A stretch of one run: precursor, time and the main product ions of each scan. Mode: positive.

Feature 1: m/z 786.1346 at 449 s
184.0735 100
264.2690 7
588.5721 19
606.5790 21
767.6458 6
768.6302 68

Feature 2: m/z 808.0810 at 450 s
264.2687 15
610.5896 13
628.6001 45
646.6092 7
790.6526 100

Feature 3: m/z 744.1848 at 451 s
184.0722 19
339.2889 6
353.3080 8
354.3075 10
404.2918 7
588.5297 13
602.5583 11
603.5287 100
603.5692 7
629.5502 9

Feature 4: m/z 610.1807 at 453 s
221.0834 9
266.9982 6
281.0537 8
311.2579 26
339.2893 29
355.0695 38
400.9847 6
575.5024 49
593.5098 5
610.1816 100

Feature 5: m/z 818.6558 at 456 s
184.0724 9
620.5890 5
621.5975 25
633.5790 100
638.6049 11
639.6108 48
656.6173 8
760.5831 45
783.6510 7
801.6618 48

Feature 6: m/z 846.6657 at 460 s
184.0728 10
661.6111 97
788.6146 100

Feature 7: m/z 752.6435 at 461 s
164.0079 4
264.2701 13
361.2733 15
392.2887 9
441.2440 3
572.5776 8
589.5558 3
611.5329 9
709.5095 33
752.6339 100

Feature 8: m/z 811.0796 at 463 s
284.2932 5
612.6059 4
630.6163 79
648.6271 100
649.6305 5
792.6667 11

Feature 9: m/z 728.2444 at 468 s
337.2756 4
339.2890 100
390.2742 46
462.2994 10
587.5408 37
710.5241 6

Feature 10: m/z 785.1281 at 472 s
264.2680 37
586.5858 16
604.5996 49
605.6052 8
622.6110 7
766.6528 100
767.6556 27

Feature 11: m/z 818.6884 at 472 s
184.0730 8
185.0764 3
186.0762 3
633.5804 15
731.5771 2
760.5853 11
783.6448 3
801.6646 2
813.6742 2
818.6783 100

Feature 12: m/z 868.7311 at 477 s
59.0636 3
264.2684 3
612.6014 4
630.6155 13
648.6257 2
792.6682 30
810.6778 9
865.9554 1
868.7295 100

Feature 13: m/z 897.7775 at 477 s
88.1131 3
264.2677 3
612.6004 4
630.6147 16
648.6224 3
712.6368 9
792.6660 45
810.6815 26
839.6953 7
897.7783 100

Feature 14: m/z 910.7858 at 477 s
101.1087 11
492.3780 5
631.6244 4
792.6749 3
793.6784 15
811.6888 10
850.6328 3
850.6558 4
852.6646 5
910.7768 100

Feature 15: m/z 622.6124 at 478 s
264.2671 39
282.2823 5
586.5948 10
604.5965 100
622.6109 66

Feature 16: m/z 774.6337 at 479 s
184.0729 12
633.5786 100

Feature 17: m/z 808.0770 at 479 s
415.3159 90
416.3232 100
419.3488 88
628.5999 97
646.6098 44
666.5865 44
667.5916 62
749.6082 69
749.6234 42
790.6470 47

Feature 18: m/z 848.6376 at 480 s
184.0735 11
663.6199 19
707.5954 4
790.6321 98
848.6467 100

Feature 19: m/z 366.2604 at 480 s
88.1130 100

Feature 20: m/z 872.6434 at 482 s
184.0725 5
687.6254 82
814.6868 16
855.7064 3
872.6505 100

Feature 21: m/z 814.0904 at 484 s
184.0727 57
284.2939 4
615.6258 4
632.6318 14
633.6352 71
650.6409 19
651.6452 100
652.6478 4
795.6785 8
796.6606 4

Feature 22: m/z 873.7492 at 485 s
184.0734 13
688.6305 45
815.6944 100

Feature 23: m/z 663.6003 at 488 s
287.2373 21
288.2387 16
341.3051 97
342.3080 100
361.2723 17
362.2751 21
607.3876 11
628.5350 93
645.6362 16
646.5479 93

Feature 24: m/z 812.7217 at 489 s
632.6310 57
650.6428 100
794.6769 12

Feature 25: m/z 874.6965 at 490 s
184.0735 9
689.6425 97
816.6470 100

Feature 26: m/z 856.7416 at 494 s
339.2882 6
395.3508 6
658.6379 18
659.5942 18
675.6430 9
676.6505 26
677.6014 9
694.6630 5
780.6637 7
838.6992 100

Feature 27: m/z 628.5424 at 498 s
309.2702 4
355.2843 43
383.3150 36
411.3365 7
411.3531 8
467.4019 14
495.4357 7
523.4675 22
551.4979 4
628.5486 100

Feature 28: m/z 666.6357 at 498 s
252.2679 5
264.2682 23
618.6170 7
630.6168 25
631.5502 8
648.6285 100
649.5687 7
666.6279 80

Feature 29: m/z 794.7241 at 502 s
252.2684 14
264.2684 94
282.2793 15
368.3892 9
444.3310 5
602.6207 16
614.6221 100
616.6375 30
632.6330 53
792.1502 11

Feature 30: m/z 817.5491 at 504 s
184.0728 100
185.0757 37
186.0773 13
799.6943 12
815.0845 7

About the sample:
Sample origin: Mus musculus
Sample: strain: C57BL/6; treatment: control diet; material: sciatic nerve; time: 16 weeks of age
Data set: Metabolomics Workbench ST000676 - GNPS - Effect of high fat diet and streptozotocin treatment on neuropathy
